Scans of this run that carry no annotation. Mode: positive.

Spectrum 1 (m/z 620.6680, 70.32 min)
    284.3465 ... 999
    312.3899 ... 154
    602.6735 ... 120
    603.7551 ... 162

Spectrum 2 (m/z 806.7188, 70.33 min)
    507.5392 ... 89
    509.5422 ... 69
    521.5411 ... 179
    533.5381 ... 114
    535.5469 ... 999
    547.5499 ... 130
    549.5465 ... 343
    561.5420 ... 85
    563.5633 ... 125
    789.8402 ... 86

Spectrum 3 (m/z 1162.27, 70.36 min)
    563.7636 ... 11
    581.0091 ... 537
    581.7497 ... 999
    582.5365 ... 476
    583.5921 ... 27

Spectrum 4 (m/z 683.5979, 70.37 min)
    105.0001 ... 18
    115.0209 ... 440
    133.0314 ... 16
    135.0803 ... 13
    143.0159 ... 999
    161.0263 ... 59
    201.1272 ... 53
    202.1306 ... 25
    552.6066 ... 76

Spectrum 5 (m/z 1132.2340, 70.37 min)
    296.3310 ... 501
    297.3344 ... 166
    324.3624 ... 140
    552.6078 ... 999
    553.6109 ... 728
    554.6138 ... 122
    562.6282 ... 86
    580.6389 ... 993
    581.6420 ... 792
    582.6451 ... 142

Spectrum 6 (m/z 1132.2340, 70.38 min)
    534.7189 ... 13
    552.7563 ... 898
    553.5636 ... 459
    554.5959 ... 17
    580.7680 ... 999
    581.5333 ... 514
    582.5538 ... 19

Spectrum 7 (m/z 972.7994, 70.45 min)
    339.3007 ... 72
    623.5719 ... 90
    625.5269 ... 393
    627.5838 ... 123
    649.5861 ... 72
    651.5652 ... 999
    653.5661 ... 112
    673.5801 ... 201
    699.5653 ... 71
    955.8110 ... 935

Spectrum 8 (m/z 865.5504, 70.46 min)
    339.9866 ... 131
    361.3940 ... 18
    389.4137 ... 17
    473.4816 ... 693
    474.1494 ... 25
    491.4644 ... 999
    492.1631 ... 28
    846.9211 ... 22
    848.0262 ... 86
    848.7450 ... 61

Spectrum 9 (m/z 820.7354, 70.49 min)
    521.5541 ... 573
    535.5286 ... 19
    547.6064 ... 217
    549.5561 ... 999
    550.1934 ... 28
    563.6307 ... 17
    575.5997 ... 394
    577.5893 ... 31
    603.6134 ... 49
    803.7944 ... 209

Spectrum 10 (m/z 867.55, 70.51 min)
    340.0864 ... 113
    342.0201 ... 118
    474.5468 ... 321
    475.5339 ... 694
    491.4656 ... 903
    493.5276 ... 999
    599.6031 ... 71
    848.9606 ... 247
    849.9008 ... 907
    850.7502 ... 116

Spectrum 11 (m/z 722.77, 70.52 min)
    646.9233 ... 23
    647.7926 ... 84
    659.7766 ... 17
    663.0424 ... 18
    667.6641 ... 33
    669.8231 ... 178
    686.8937 ... 28
    687.8336 ... 575
    704.7381 ... 263
    705.7999 ... 999

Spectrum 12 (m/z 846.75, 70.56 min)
    547.5528 ... 567
    549.5396 ... 92
    573.6854 ... 36
    575.5720 ... 999
    577.5678 ... 12
    601.6106 ... 78
    603.6264 ... 32
    811.8548 ... 20
    829.1824 ... 21
    829.8470 ... 245

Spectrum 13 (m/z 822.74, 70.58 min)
    521.5579 ... 167
    522.5552 ... 525
    523.5411 ... 516
    548.5758 ... 249
    549.5663 ... 542
    550.5767 ... 934
    551.5341 ... 999
    576.5942 ... 351
    577.5673 ... 438
    805.8389 ... 380

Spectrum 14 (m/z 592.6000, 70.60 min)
    239.2516 ... 49
    271.0672 ... 40
    355.1418 ... 144
    382.4515 ... 999
    536.6547 ... 43
    561.7646 ... 40
    563.8215 ... 76
    573.6738 ... 45
    574.7135 ... 209
    575.6396 ... 35

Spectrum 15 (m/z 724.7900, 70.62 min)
    364.3146 ... 35
    669.6495 ... 23
    671.8465 ... 15
    675.7962 ... 14
    688.2114 ... 17
    688.9438 ... 129
    689.8191 ... 190
    705.8560 ... 47
    706.8636 ... 999
    707.9337 ... 62

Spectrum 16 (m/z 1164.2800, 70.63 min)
    564.7322 ... 12
    580.8105 ... 165
    581.8214 ... 716
    582.7653 ... 999
    583.7059 ... 679
    584.7030 ... 166

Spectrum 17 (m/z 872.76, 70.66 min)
    550.5247 ... 119
    551.5151 ... 140
    552.5409 ... 97
    573.5209 ... 848
    575.5118 ... 759
    599.5515 ... 113
    601.5209 ... 899
    837.7411 ... 112
    855.0955 ... 98
    855.8026 ... 999

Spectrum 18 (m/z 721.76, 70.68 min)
    311.2276 ... 33
    354.4198 ... 31
    368.3945 ... 32
    685.7356 ... 35
    686.7407 ... 254
    702.9277 ... 54
    703.9003 ... 278
    704.7279 ... 999
    705.4037 ... 41
    721.7661 ... 188

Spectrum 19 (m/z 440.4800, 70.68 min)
    282.3152 ... 77
    286.3098 ... 52
    300.3255 ... 611
    314.3415 ... 32
    328.3567 ... 999
    338.3775 ... 113
    356.3881 ... 477
    370.4041 ... 44
    384.4191 ... 53
    440.4819 ... 34

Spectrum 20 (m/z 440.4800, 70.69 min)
    282.3548 ... 35
    286.3387 ... 89
    300.3598 ... 637
    328.4063 ... 999
    384.4412 ... 56

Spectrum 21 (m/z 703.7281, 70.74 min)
    184.0412 ... 54
    643.7598 ... 55
    645.7116 ... 140
    646.8356 ... 30
    653.7372 ... 47
    661.7177 ... 89
    667.8403 ... 153
    671.7160 ... 49
    685.6898 ... 999
    686.7390 ... 96

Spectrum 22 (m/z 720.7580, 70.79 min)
    269.1872 ... 49
    283.2887 ... 43
    297.1768 ... 56
    325.2832 ... 45
    367.3712 ... 42
    381.4128 ... 48
    395.3732 ... 46
    685.7799 ... 264
    702.7479 ... 265
    703.7455 ... 999

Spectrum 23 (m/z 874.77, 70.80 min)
    574.6624 ... 61
    575.6300 ... 155
    576.6017 ... 290
    577.5591 ... 325
    600.6180 ... 230
    601.5702 ... 285
    603.5851 ... 66
    839.8769 ... 74
    857.1887 ... 107
    857.8539 ... 999

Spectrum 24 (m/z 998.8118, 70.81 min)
    339.3060 ... 67
    649.6344 ... 239
    651.6524 ... 443
    653.6458 ... 999
    655.6495 ... 78
    675.6346 ... 80
    677.6258 ... 142
    699.6421 ... 254
    963.9024 ... 58
    981.9093 ... 794

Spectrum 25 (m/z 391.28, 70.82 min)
    113.0826 ... 276
    149.0215 ... 999
    167.0249 ... 185
    261.0356 ... 155
    279.0999 ... 816
    317.2862 ... 11
    355.4042 ... 10
    373.3962 ... 42

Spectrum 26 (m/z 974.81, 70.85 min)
    625.6188 ... 136
    627.6426 ... 297
    629.6149 ... 105
    649.6501 ... 55
    651.6342 ... 262
    653.6320 ... 72
    675.6289 ... 240
    677.6293 ... 67
    939.8517 ... 69
    957.8923 ... 999

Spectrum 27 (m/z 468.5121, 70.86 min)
    282.3151 ... 76
    324.3618 ... 17
    338.3775 ... 705
    339.3838 ... 31
    340.3931 ... 346
    356.3881 ... 999
    357.3906 ... 15
    412.4506 ... 106
    424.4870 ... 35
    468.5126 ... 395

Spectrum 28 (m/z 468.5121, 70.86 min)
    226.2444 ... 12
    296.3574 ... 12
    300.3594 ... 36
    339.4196 ... 999
    357.2753 ... 31
    394.4856 ... 47
    436.5361 ... 13

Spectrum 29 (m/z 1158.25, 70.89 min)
    552.6946 ... 525
    554.6392 ... 12
    578.0604 ... 36
    578.6917 ... 999
    579.4696 ... 22
    580.6933 ... 940
    605.8184 ... 16
    606.7246 ... 645
    607.5597 ... 28
    1140.2416 ... 34

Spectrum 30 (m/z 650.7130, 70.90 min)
    295.3230 ... 75
    300.3424 ... 94
    323.3593 ... 76
    328.3668 ... 53
    356.4275 ... 86
    368.3979 ... 184
    398.4306 ... 83
    632.2111 ... 61
    632.9880 ... 362
    633.7465 ... 999

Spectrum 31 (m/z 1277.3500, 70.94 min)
    281.0674 ... 421
    282.0970 ... 140
    325.0870 ... 157
    341.0120 ... 305
    355.0607 ... 999
    356.0932 ... 423
    429.1149 ... 923
    430.1087 ... 461
    503.0729 ... 427
    504.1743 ... 279

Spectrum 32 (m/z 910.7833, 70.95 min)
    563.5294 ... 217
    577.5452 ... 105
    589.5490 ... 757
    611.5184 ... 207
    625.5400 ... 192
    637.5524 ... 105
    639.5782 ... 53
    651.5900 ... 77
    875.8346 ... 52
    893.7862 ... 999

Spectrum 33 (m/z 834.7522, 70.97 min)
    535.5280 ... 794
    537.5316 ... 105
    547.5559 ... 74
    549.5275 ... 584
    561.5500 ... 270
    563.5555 ... 999
    575.5549 ... 364
    577.5796 ... 154
    589.5796 ... 252
    817.8704 ... 246

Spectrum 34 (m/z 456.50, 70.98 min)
    134.9485 ... 14
    300.3253 ... 285
    301.3284 ... 999
    302.3317 ... 900
    312.3510 ... 23
    330.3561 ... 16
    339.3840 ... 14
    340.3793 ... 19
    349.3778 ... 13
    410.4655 ... 16

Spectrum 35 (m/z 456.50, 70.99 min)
    300.3643 ... 276
    302.3216 ... 999
    302.9387 ... 28

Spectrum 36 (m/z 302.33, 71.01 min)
    282.3839 ... 52
    283.3779 ... 617
    284.3558 ... 583
    302.3276 ... 999

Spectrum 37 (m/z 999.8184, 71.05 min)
    339.3375 ... 46
    649.6151 ... 55
    651.6562 ... 407
    653.6566 ... 369
    655.6555 ... 99
    677.6782 ... 46
    701.6547 ... 323
    703.6588 ... 49
    965.9572 ... 63
    983.9327 ... 999

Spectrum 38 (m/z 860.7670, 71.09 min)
    561.5847 ... 999
    563.5637 ... 595
    575.5714 ... 891
    587.5984 ... 327
    589.5895 ... 908
    601.6095 ... 339
    603.6245 ... 193
    615.6329 ... 107
    825.8386 ... 127
    843.9033 ... 799

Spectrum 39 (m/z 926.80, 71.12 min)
    467.4652 ... 101
    576.5868 ... 133
    577.5810 ... 114
    579.6160 ... 246
    626.6214 ... 166
    627.6113 ... 180
    654.6771 ... 102
    655.6542 ... 138
    909.1285 ... 255
    909.9044 ... 999

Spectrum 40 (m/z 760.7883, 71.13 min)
    184.0869 ... 175
    702.8984 ... 16
    704.9257 ... 52
    707.8974 ... 28
    724.8717 ... 31
    725.8497 ... 123
    728.9625 ... 22
    741.9437 ... 20
    742.8974 ... 331
    743.8623 ... 999

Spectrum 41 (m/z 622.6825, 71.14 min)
    282.3233 ... 128
    298.3487 ... 53
    300.3294 ... 594
    310.3208 ... 52
    338.3904 ... 194
    354.4110 ... 76
    356.3925 ... 999
    426.4847 ... 57
    604.6305 ... 262
    605.6771 ... 263

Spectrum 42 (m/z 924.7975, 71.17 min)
    575.6036 ... 240
    577.6334 ... 97
    601.6381 ... 102
    603.6396 ... 82
    625.5886 ... 304
    627.6030 ... 90
    651.6476 ... 107
    653.6320 ... 184
    889.8613 ... 66
    907.8674 ... 999

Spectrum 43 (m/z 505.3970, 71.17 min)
    123.0762 ... 143
    193.2182 ... 108
    253.1307 ... 81
    295.3575 ... 128
    323.2553 ... 117
    365.4041 ... 101
    379.3849 ... 159
    421.4773 ... 285
    435.4954 ... 116
    487.5769 ... 999

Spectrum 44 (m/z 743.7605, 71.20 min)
    95.0850 ... 599
    97.1007 ... 420
    109.1009 ... 939
    111.1165 ... 369
    113.0593 ... 634
    123.1165 ... 999
    137.0959 ... 326
    137.1323 ... 729
    151.1479 ... 605
    155.1065 ... 441

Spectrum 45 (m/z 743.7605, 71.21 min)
    281.2122 ... 64
    323.2584 ... 85
    351.3101 ... 75
    365.3064 ... 68
    379.3510 ... 64
    393.4172 ... 69
    477.4607 ... 65
    687.7329 ... 68
    707.7881 ... 112
    725.7614 ... 999

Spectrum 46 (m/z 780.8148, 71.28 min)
    509.5256 ... 272
    673.7307 ... 191
    692.7985 ... 215
    697.7705 ... 183
    715.8167 ... 323
    727.7582 ... 358
    745.7831 ... 714
    761.8401 ... 187
    762.8491 ... 999
    763.7955 ... 640

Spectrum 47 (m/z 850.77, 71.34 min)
    549.5595 ... 317
    550.5500 ... 981
    551.4888 ... 999
    576.5835 ... 325
    577.5578 ... 534
    578.5395 ... 517
    579.5103 ... 614
    604.5835 ... 256
    605.5539 ... 363
    833.7946 ... 397

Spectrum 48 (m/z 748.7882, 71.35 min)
    167.1842 ... 11
    464.4665 ... 21
    655.7812 ... 16
    674.7583 ... 40
    695.7219 ... 125
    713.7532 ... 999
    714.7383 ... 12
    729.8776 ... 15
    730.8439 ... 105
    731.7846 ... 247

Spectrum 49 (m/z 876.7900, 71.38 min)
    575.6711 ... 306
    576.6763 ... 956
    577.6050 ... 999
    578.6046 ... 152
    579.5889 ... 151
    602.6508 ... 177
    603.6747 ... 320
    604.6813 ... 480
    605.6375 ... 575
    859.9197 ... 585

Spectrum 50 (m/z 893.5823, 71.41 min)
    339.9995 ... 110
    501.5154 ... 753
    518.9620 ... 73
    519.5998 ... 999
    539.4857 ... 35
    580.7457 ... 40
    819.8829 ... 35
    874.9155 ... 103
    875.8972 ... 301
    876.6861 ... 77

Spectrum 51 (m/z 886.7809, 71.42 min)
    537.5024 ... 152
    549.5385 ... 131
    563.5711 ... 293
    587.5626 ... 157
    601.5939 ... 133
    613.5723 ... 239
    615.6015 ... 155
    627.5894 ... 141
    851.8068 ... 146
    869.7754 ... 999

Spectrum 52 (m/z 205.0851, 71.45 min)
    135.1176 ... 999
    180.0436 ... 732

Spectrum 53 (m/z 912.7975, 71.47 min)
    563.5100 ... 240
    589.5382 ... 122
    591.5144 ... 104
    613.5319 ... 203
    627.5511 ... 130
    639.5680 ... 118
    641.5667 ... 88
    653.5688 ... 89
    877.7630 ... 86
    895.7680 ... 999

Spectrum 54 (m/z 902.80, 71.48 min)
    576.6012 ... 33
    601.7166 ... 311
    602.6837 ... 963
    603.6105 ... 999
    604.5933 ... 425
    605.5851 ... 379
    630.6510 ... 30
    867.8970 ... 102
    884.9529 ... 179
    885.9075 ... 848

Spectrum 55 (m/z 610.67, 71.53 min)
    352.9090 ... 64
    354.0471 ... 162
    591.5378 ... 77
    592.3221 ... 999

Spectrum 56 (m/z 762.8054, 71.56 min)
    95.0848 ... 22
    97.1008 ... 21
    109.1006 ... 19
    111.1164 ... 16
    123.1164 ... 19
    125.0003 ... 23
    184.0730 ... 999
    185.0770 ... 67
    613.9247 ... 13
    744.7855 ... 33

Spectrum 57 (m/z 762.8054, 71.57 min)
    184.0387 ... 98
    255.2903 ... 57
    283.2100 ... 60
    311.2150 ... 74
    339.2583 ... 60
    577.6008 ... 56
    727.8498 ... 433
    744.2065 ... 74
    745.0515 ... 405
    745.8713 ... 999

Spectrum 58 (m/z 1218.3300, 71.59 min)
    590.9149 ... 12
    591.9294 ... 15
    609.1198 ... 887
    609.7787 ... 999
    610.5058 ... 372
    611.5465 ... 32

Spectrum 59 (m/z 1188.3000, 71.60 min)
    562.7299 ... 14
    580.7346 ... 914
    581.5984 ... 144
    590.7449 ... 10
    594.7430 ... 13
    608.7704 ... 999
    609.6216 ... 166

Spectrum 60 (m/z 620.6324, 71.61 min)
    95.0851 ... 45
    109.1009 ... 31
    282.3151 ... 110
    298.3098 ... 962
    308.3307 ... 25
    326.3412 ... 126
    338.3776 ... 332
    354.3726 ... 999
    364.3930 ... 36
    382.4035 ... 240

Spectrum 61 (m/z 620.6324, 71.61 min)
    282.3503 ... 100
    298.3424 ... 851
    308.3799 ... 75
    326.3927 ... 242
    338.4013 ... 376
    354.3851 ... 999
    355.0815 ... 33
    364.4015 ... 265
    382.4118 ... 759
    602.6937 ... 31

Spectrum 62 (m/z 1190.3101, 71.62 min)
    563.6865 ... 14
    580.7839 ... 467
    581.7040 ... 891
    582.6373 ... 447
    608.8331 ... 462
    609.7491 ... 999
    610.6622 ... 532

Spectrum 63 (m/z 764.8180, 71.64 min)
    579.5721 ... 23
    688.7587 ... 29
    689.7542 ... 120
    708.6544 ... 22
    709.8120 ... 22
    711.8424 ... 245
    729.8175 ... 770
    746.3447 ... 89
    747.0705 ... 278
    747.8516 ... 999

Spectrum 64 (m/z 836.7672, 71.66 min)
    523.5502 ... 100
    535.5392 ... 65
    537.5377 ... 905
    549.5458 ... 274
    551.5645 ... 277
    563.5744 ... 999
    565.5682 ... 396
    577.5845 ... 658
    591.5849 ... 220
    819.8092 ... 154

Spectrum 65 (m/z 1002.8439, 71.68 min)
    651.6174 ... 128
    653.6204 ... 389
    655.6431 ... 176
    657.6118 ... 38
    679.6326 ... 43
    681.6487 ... 92
    701.7081 ... 35
    703.6263 ... 283
    967.8849 ... 65
    985.8985 ... 999

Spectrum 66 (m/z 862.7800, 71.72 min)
    535.5471 ... 44
    549.5618 ... 118
    563.5826 ... 999
    575.6165 ... 92
    577.5865 ... 448
    589.6070 ... 328
    591.5975 ... 210
    603.6158 ... 229
    617.6277 ... 62
    845.8414 ... 216

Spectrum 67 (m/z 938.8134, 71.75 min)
    591.5562 ... 270
    617.5795 ... 607
    625.5384 ... 148
    637.5285 ... 71
    639.5344 ... 218
    651.5613 ... 102
    653.5516 ... 84
    665.5730 ... 80
    903.7997 ... 58
    921.8191 ... 999

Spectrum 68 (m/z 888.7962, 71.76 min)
    563.5272 ... 41
    575.5264 ... 145
    577.5406 ... 36
    589.5613 ... 999
    591.5273 ... 77
    601.5938 ... 59
    603.5510 ... 494
    615.5703 ... 63
    617.5824 ... 151
    871.8307 ... 289

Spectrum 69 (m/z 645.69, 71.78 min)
    165.1353 ... 139
    421.4892 ... 110
    463.5052 ... 117
    477.4831 ... 110
    547.6261 ... 119
    561.6462 ... 126
    575.6206 ... 115
    589.6570 ... 114
    618.7295 ... 285
    627.7240 ... 999

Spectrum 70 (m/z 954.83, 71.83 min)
    603.6212 ... 128
    604.6194 ... 272
    605.6011 ... 188
    653.6528 ... 115
    654.6412 ... 361
    655.6274 ... 297
    919.9666 ... 60
    936.2462 ... 47
    937.0414 ... 444
    937.9155 ... 999

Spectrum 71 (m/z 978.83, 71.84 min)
    608.8024 ... 123
    609.7853 ... 135
    629.6837 ... 153
    632.6979 ... 169
    633.6843 ... 171
    655.6765 ... 116
    656.6918 ... 148
    657.6940 ... 169
    679.6851 ... 193
    961.9294 ... 999

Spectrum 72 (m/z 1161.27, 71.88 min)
    296.3372 ... 14
    534.6732 ... 12
    552.7037 ... 776
    553.6280 ... 711
    554.4500 ... 14
    580.7037 ... 40
    581.7203 ... 39
    608.7900 ... 920
    609.6851 ... 999
    610.4070 ... 25

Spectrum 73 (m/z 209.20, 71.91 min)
    68.0180 ... 11
    149.0263 ... 999
    153.1407 ... 57
    166.9616 ... 573
    167.9868 ... 38
    191.0955 ... 922
    192.1670 ... 17

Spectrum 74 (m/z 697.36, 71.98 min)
    244.1432 ... 639
    305.2527 ... 131
    323.3051 ... 958
    339.8265 ... 372
    372.4055 ... 117
    384.3959 ... 121
    580.6798 ... 718
    678.7604 ... 708
    679.7599 ... 999
    680.4155 ... 584

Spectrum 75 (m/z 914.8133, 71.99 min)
    577.5948 ... 234
    591.6286 ... 215
    601.6082 ... 182
    603.5951 ... 176
    615.6324 ... 534
    617.6401 ... 135
    629.6352 ... 129
    641.6351 ... 236
    879.8964 ... 174
    897.8699 ... 999

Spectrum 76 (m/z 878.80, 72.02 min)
    550.5988 ... 42
    577.7134 ... 324
    578.6694 ... 999
    579.5958 ... 975
    603.6354 ... 96
    604.6635 ... 341
    605.6438 ... 410
    606.6711 ... 45
    607.6658 ... 47
    861.9089 ... 282

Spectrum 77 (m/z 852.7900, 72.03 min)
    550.6088 ... 73
    551.6504 ... 283
    552.6022 ... 589
    553.5418 ... 617
    577.6535 ... 242
    578.6550 ... 943
    579.5789 ... 999
    606.6240 ... 66
    607.6038 ... 99
    835.8597 ... 163

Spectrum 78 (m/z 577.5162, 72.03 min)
    95.0851 ... 648
    97.1007 ... 293
    109.1009 ... 465
    121.1009 ... 248
    123.1166 ... 231
    135.1167 ... 259
    149.1322 ... 140
    239.2367 ... 156
    265.2521 ... 237
    577.5179 ... 999

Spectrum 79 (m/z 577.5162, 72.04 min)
    123.1222 ... 67
    135.1260 ... 97
    137.1553 ... 73
    149.1633 ... 78
    239.2558 ... 461
    247.2902 ... 237
    265.2881 ... 999
    313.3183 ... 227
    321.3264 ... 226
    503.5422 ... 132

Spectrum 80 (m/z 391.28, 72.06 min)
    113.1174 ... 279
    149.0363 ... 999
    167.1095 ... 223
    233.2017 ... 10
    261.0361 ... 164
    279.1441 ... 916
    373.3963 ... 34

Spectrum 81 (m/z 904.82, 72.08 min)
    576.6027 ... 41
    577.6131 ... 31
    604.1198 ... 959
    604.7357 ... 999
    605.4008 ... 788
    631.6628 ... 35
    632.6422 ... 55
    633.6195 ... 33
    886.8384 ... 198
    887.7922 ... 231

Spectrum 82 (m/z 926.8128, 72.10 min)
    287.2281 ... 77
    577.5648 ... 42
    579.5517 ... 65
    603.6147 ... 62
    605.5723 ... 999
    625.5376 ... 242
    627.5756 ... 191
    653.5774 ... 63
    891.8184 ... 34
    909.8259 ... 577

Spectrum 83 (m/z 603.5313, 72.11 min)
    95.0851 ... 444
    97.1008 ... 251
    109.1009 ... 310
    121.1010 ... 323
    123.1167 ... 136
    135.1167 ... 345
    149.1323 ... 176
    247.2419 ... 179
    265.2522 ... 382
    603.5338 ... 999

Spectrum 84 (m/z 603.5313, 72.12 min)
    135.0961 ... 82
    149.1224 ... 82
    151.1312 ... 39
    163.1476 ... 43
    247.2275 ... 237
    265.2511 ... 999
    321.2643 ... 234
    339.3186 ... 267
    529.4875 ... 172
    547.4574 ... 44

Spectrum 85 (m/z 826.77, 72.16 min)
    523.5395 ... 61
    524.5422 ... 154
    525.5274 ... 172
    551.6013 ... 273
    552.5873 ... 855
    553.5617 ... 999
    579.6769 ... 28
    580.6058 ... 133
    581.5965 ... 177
    808.9652 ... 50

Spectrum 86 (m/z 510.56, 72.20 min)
    272.3338 ... 999
    339.4164 ... 106
    356.4312 ... 457
    436.5240 ... 29
    454.5229 ... 98

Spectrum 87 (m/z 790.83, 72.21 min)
    466.5280 ... 19
    605.5992 ... 89
    697.6843 ... 20
    716.8391 ... 26
    737.8540 ... 120
    755.8252 ... 999
    756.7899 ... 14
    771.8469 ... 16
    772.9326 ... 113
    773.8658 ... 270

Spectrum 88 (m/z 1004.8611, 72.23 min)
    653.5819 ... 164
    655.5823 ... 282
    657.6321 ... 111
    681.6047 ... 48
    683.6266 ... 97
    703.6128 ... 130
    705.6147 ... 170
    731.6460 ... 39
    969.8945 ... 64
    987.8862 ... 999

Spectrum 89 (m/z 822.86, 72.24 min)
    523.5049 ... 742
    537.5549 ... 153
    549.4559 ... 999
    551.5061 ... 853
    577.5855 ... 481
    758.0030 ... 211
    787.8482 ... 181
    804.7821 ... 428
    805.8492 ... 237
    822.8721 ... 965

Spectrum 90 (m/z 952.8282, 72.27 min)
    313.3074 ... 56
    603.7040 ... 67
    605.6645 ... 999
    629.6675 ... 114
    631.6931 ... 225
    633.6987 ... 244
    651.6380 ... 217
    653.6653 ... 163
    679.6595 ... 66
    935.9531 ... 645

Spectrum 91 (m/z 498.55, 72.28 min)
    300.3254 ... 342
    301.3288 ... 999
    302.3321 ... 708
    311.3474 ... 32
    312.3521 ... 27
    329.3591 ... 50
    330.3620 ... 51
    339.3810 ... 30
    340.3834 ... 37
    498.5505 ... 101

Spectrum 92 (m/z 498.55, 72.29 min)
    302.3342 ... 999
    329.3811 ... 28
    338.4109 ... 14
    339.3843 ... 33
    340.4021 ... 11
    344.3863 ... 11

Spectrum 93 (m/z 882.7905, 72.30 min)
    240.2695 ... 90
    537.5591 ... 35
    597.5114 ... 64
    598.5868 ... 40
    599.5244 ... 253
    600.5414 ... 68
    625.5491 ... 999
    626.5322 ... 49
    865.0412 ... 82
    865.9435 ... 87

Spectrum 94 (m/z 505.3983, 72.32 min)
    165.0039 ... 77
    199.1425 ... 109
    389.3310 ... 76
    407.1454 ... 87
    423.4727 ... 69
    433.4357 ... 77
    445.2632 ... 66
    446.3978 ... 95
    487.4926 ... 999
    488.3347 ... 200

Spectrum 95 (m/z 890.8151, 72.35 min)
    563.6282 ... 115
    577.6317 ... 425
    589.7319 ... 66
    591.6426 ... 999
    603.6508 ... 286
    605.6409 ... 88
    617.6473 ... 278
    619.6738 ... 54
    631.6703 ... 62
    873.9559 ... 192

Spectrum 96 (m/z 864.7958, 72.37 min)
    537.5779 ... 115
    551.5883 ... 279
    563.6911 ... 326
    565.5831 ... 946
    577.6149 ... 747
    579.6054 ... 128
    591.6257 ... 999
    593.6090 ... 71
    605.6398 ... 224
    847.8512 ... 163

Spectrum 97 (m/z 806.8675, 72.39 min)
    535.5492 ... 45
    608.7496 ... 63
    731.8982 ... 69
    743.7877 ... 42
    751.6721 ... 44
    753.8925 ... 242
    771.8405 ... 841
    787.9407 ... 70
    788.9749 ... 384
    789.8618 ... 999

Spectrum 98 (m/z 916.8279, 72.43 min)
    589.6066 ... 130
    591.6418 ... 55
    603.6335 ... 583
    617.6589 ... 999
    629.6829 ... 36
    631.6772 ... 115
    643.6698 ... 33
    645.6660 ... 38
    881.9294 ... 26
    899.9167 ... 323

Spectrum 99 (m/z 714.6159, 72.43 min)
    95.0846 ... 471
    109.1006 ... 999
    121.1006 ... 503
    123.1164 ... 912
    125.0959 ... 767
    125.1307 ... 374
    135.1160 ... 408
    209.1299 ... 627
    369.3529 ... 870
    515.2106 ... 365

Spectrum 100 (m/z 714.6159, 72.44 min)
    243.1888 ... 12
    369.3317 ... 999
    695.8264 ... 15
    696.9356 ... 54
    697.6791 ... 196

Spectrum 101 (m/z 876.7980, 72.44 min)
    549.5636 ... 53
    551.5627 ... 62
    575.5913 ... 230
    577.5646 ... 999
    579.5664 ... 264
    603.5986 ... 413
    605.6047 ... 295
    631.6264 ... 24
    859.1776 ... 29
    859.8931 ... 122

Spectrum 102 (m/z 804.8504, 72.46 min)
    283.2109 ... 68
    297.2614 ... 61
    325.2621 ... 61
    353.3561 ... 73
    367.3530 ... 65
    395.4318 ... 68
    769.8351 ... 402
    785.9989 ... 84
    787.0372 ... 373
    787.8876 ... 999

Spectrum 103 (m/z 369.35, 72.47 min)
    109.1008 ... 47
    135.1165 ... 89
    147.1165 ... 121
    149.1321 ... 46
    161.1321 ... 108
    175.1477 ... 54
    215.1790 ... 44
    243.2100 ... 59
    259.2415 ... 47
    369.3508 ... 999

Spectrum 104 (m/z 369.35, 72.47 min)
    135.0958 ... 608
    147.1140 ... 478
    161.1316 ... 653
    189.1349 ... 482
    203.1454 ... 517
    233.2063 ... 662
    243.1751 ... 999
    257.1971 ... 561
    259.2711 ... 595
    287.2351 ... 667

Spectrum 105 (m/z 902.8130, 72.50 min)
    551.5890 ... 181
    577.6094 ... 126
    579.6043 ... 999
    601.6228 ... 515
    603.6123 ... 805
    605.6019 ... 274
    629.6131 ... 466
    631.6426 ... 95
    867.9006 ... 188
    885.8621 ... 667

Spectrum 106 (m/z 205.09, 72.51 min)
    135.1177 ... 999

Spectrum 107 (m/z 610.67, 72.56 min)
    591.8633 ... 999
    592.9090 ... 49

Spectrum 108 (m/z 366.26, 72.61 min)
    159.0912 ... 359
    165.0177 ... 344
    167.0550 ... 352
    197.0593 ... 999
    207.2102 ... 390
    237.1199 ... 378
    279.9864 ... 467
    287.0124 ... 381
    287.1516 ... 349
    334.0622 ... 396

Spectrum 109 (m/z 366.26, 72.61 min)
    282.2873 ... 163
    308.3582 ... 171
    309.1416 ... 689
    311.3173 ... 421
    322.3184 ... 196
    324.3261 ... 183
    340.2033 ... 162
    347.6646 ... 306
    348.3859 ... 999
    349.3268 ... 492

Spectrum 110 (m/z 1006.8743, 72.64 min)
    603.6122 ... 57
    631.6544 ... 51
    651.6093 ... 75
    655.6583 ... 78
    657.6730 ... 121
    659.7016 ... 131
    679.6501 ... 89
    707.6949 ... 247
    971.9738 ... 60
    989.9713 ... 999

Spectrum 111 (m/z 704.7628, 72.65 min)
    184.1346 ... 41
    284.3277 ... 459
    326.3970 ... 57
    340.4168 ... 687
    380.4326 ... 99
    668.9872 ... 44
    669.8407 ... 138
    674.8235 ... 39
    686.9418 ... 519
    687.8539 ... 999

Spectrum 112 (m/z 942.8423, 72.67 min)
    591.6103 ... 182
    605.6365 ... 230
    617.6057 ... 110
    629.6535 ... 185
    641.6208 ... 309
    643.6530 ... 402
    655.6453 ... 104
    669.6658 ... 142
    907.9166 ... 171
    925.8918 ... 999

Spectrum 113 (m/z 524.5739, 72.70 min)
    268.2995 ... 43
    272.2945 ... 30
    282.3150 ... 999
    286.3097 ... 47
    296.3306 ... 24
    300.3256 ... 22
    352.3934 ... 47
    394.4401 ... 44
    436.4867 ... 181
    524.5756 ... 257

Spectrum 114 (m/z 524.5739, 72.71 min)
    272.3371 ... 49
    282.3497 ... 999
    286.3566 ... 96
    300.3332 ... 39
    310.3780 ... 39
    352.4334 ... 82
    436.5269 ... 519
    437.1347 ... 28
    454.5486 ... 22
    506.5933 ... 27

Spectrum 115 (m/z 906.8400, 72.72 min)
    95.0851 ... 216
    109.1008 ... 179
    578.5211 ... 334
    579.5250 ... 307
    604.5370 ... 352
    605.5437 ... 562
    606.5524 ... 851
    607.5559 ... 999
    632.5682 ... 188
    633.5721 ... 293

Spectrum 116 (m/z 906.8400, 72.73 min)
    577.6172 ... 141
    578.6222 ... 369
    579.6230 ... 298
    604.6604 ... 431
    605.6783 ... 751
    606.6685 ... 999
    607.6148 ... 991
    632.6638 ... 197
    633.6647 ... 261
    889.9594 ... 334

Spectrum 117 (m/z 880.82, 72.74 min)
    552.5956 ... 127
    577.6594 ... 247
    578.6718 ... 784
    579.6435 ... 999
    580.6056 ... 747
    581.5652 ... 749
    605.6640 ... 164
    606.6656 ... 610
    607.6232 ... 776
    863.9259 ... 185

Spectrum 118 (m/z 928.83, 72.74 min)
    269.2256 ... 45
    287.2619 ... 108
    341.3463 ... 53
    579.6044 ... 71
    605.6628 ... 382
    607.6256 ... 999
    627.5970 ... 503
    629.6055 ... 106
    655.6140 ... 40
    911.8318 ... 583

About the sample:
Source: Homo sapiens
MS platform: LTQ Orbitrap Velos
Run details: material: primary human microvascular endothelial cells; treatment: icMERS-CoV infection; time: 36 h; method: lipidomics, positive mode, HSS T3 column, LTQ Orbitrap Velos; extract: MPLEx chloroform phase (lipids)
Study: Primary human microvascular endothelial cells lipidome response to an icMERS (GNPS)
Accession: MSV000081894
